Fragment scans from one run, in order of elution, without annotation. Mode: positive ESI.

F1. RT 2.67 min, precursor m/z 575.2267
101.059;21  259.119;21  261.112;20  337.108;70
338.112;30  365.135;100  366.145;36  372.083;26
407.063;17  539.298;20

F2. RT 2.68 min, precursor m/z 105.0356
77.793;36  92.526;42  105.036;100

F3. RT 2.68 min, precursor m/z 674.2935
105.036;30  149.062;50  163.078;100  315.124;33
337.104;56  343.155;35  363.169;33  365.137;64
463.061;31  581.380;34

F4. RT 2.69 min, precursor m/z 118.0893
117.023;14  117.107;13  118.090;100  118.128;18

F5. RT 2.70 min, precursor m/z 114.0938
87.103;11  114.093;100

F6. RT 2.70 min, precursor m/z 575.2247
222.924;10  233.084;12  233.102;13  237.036;13
261.145;23  337.106;78  338.103;12  365.138;100
366.140;15  427.096;13

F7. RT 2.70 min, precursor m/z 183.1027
74.976;48  113.964;48  123.083;100  140.966;50
141.962;85  155.111;44  159.070;57  159.973;94
161.074;53  183.107;85

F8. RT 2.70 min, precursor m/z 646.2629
149.063;100  150.067;12  315.125;44  332.152;21
332.201;9  337.106;68  357.923;9  395.034;8
587.132;8  618.061;9

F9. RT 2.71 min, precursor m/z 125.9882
84.961;100  99.005;12

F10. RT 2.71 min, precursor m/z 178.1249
101.063;44  105.070;51  119.057;61  135.121;37
178.124;100

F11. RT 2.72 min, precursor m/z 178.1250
91.052;52  105.036;33  119.050;31  120.050;7
143.110;25  150.133;31  160.104;33  178.124;100

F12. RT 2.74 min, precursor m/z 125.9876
84.964;68  99.003;80  101.019;100  106.992;87
108.990;86  123.031;89

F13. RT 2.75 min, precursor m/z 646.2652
105.030;4  149.060;44  150.067;5  233.083;5
315.121;20  316.128;8  332.150;4  333.150;4
337.107;100  338.112;18

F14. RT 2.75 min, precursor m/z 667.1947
295.201;19  337.102;27  338.111;31  350.174;20
351.123;24  353.081;100  354.080;18  367.138;19
416.863;19  490.987;19

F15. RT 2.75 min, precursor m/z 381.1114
109.104;91  115.078;85  225.108;88  269.146;82
290.097;76  311.186;79  336.286;76  345.239;100
347.184;94  355.197;81

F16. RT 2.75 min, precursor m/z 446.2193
105.036;27  132.104;52  132.106;100  149.064;38
195.001;30  233.074;53  272.017;42  373.956;30
409.057;29  411.277;26

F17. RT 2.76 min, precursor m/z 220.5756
105.032;100  106.038;37  135.049;49  148.991;33
160.988;35  170.115;40  197.010;40  201.088;33
202.047;39  217.019;40

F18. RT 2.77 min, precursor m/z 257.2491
113.066;40  117.091;45  133.029;45  163.077;88
195.062;49  221.221;42  234.089;40  238.155;39
239.149;41  257.252;100

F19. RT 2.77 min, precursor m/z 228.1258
84.020;20  95.052;21  105.037;41  123.079;18
149.062;100  150.066;18  209.032;19  211.094;19
211.124;19  224.062;23

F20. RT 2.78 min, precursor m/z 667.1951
267.061;17  313.213;18  337.102;24  339.128;21
353.082;100  354.085;41  355.087;27  355.280;15
375.049;16  470.983;17

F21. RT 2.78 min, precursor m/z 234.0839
93.036;80  105.068;27  106.038;90  115.036;92
169.106;100  175.867;10  190.004;76  192.072;68
209.058;83

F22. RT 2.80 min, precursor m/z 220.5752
93.072;35  105.033;100  109.104;28  162.102;31
177.124;23  180.962;29  185.047;23  209.072;27
215.018;40  215.867;29

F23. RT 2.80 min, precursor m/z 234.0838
104.001;62  105.037;98  111.046;49  147.003;69
164.988;78  207.105;57  215.029;47  216.162;45
221.076;64  234.083;100

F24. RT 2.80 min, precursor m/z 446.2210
86.101;99  103.039;39  132.105;100  149.061;37
233.079;56  235.085;39  256.088;44  338.104;37
389.047;49  415.472;39

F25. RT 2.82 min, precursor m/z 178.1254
117.057;23  119.050;21  124.009;30  131.088;30
135.091;34  151.050;23  158.979;21  167.070;18
168.081;22  178.124;100

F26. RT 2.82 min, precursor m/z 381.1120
105.034;56  105.052;100  149.063;59  251.093;80
283.030;69  306.130;61  313.194;71  323.187;59
341.236;56  379.102;69

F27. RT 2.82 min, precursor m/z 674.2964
149.062;50  163.078;92  163.109;42  315.124;52
316.129;56  343.162;79  344.153;39  365.138;100
468.079;43  535.133;41

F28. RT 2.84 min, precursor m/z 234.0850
99.887;18  100.991;18  105.036;23  173.076;25
177.148;27  185.986;25  195.220;22  197.018;20
198.086;15  234.082;100

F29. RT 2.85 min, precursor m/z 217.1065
105.035;100  142.075;28  155.108;28  174.113;26
183.100;27  186.043;32  195.049;57  197.015;29
204.061;36  215.026;30

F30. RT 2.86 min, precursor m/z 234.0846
91.975;26  100.088;38  156.018;15  175.072;43
199.016;35  203.049;27  210.073;38  211.118;53
219.015;38  234.087;100

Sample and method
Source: Homo sapiens
Acquired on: maXis
Preparation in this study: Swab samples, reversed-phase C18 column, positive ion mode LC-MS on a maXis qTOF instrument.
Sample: material: swab, eye; method: C18 column, positive mode, maXis
Project: Surferbiome Morocco
Accession: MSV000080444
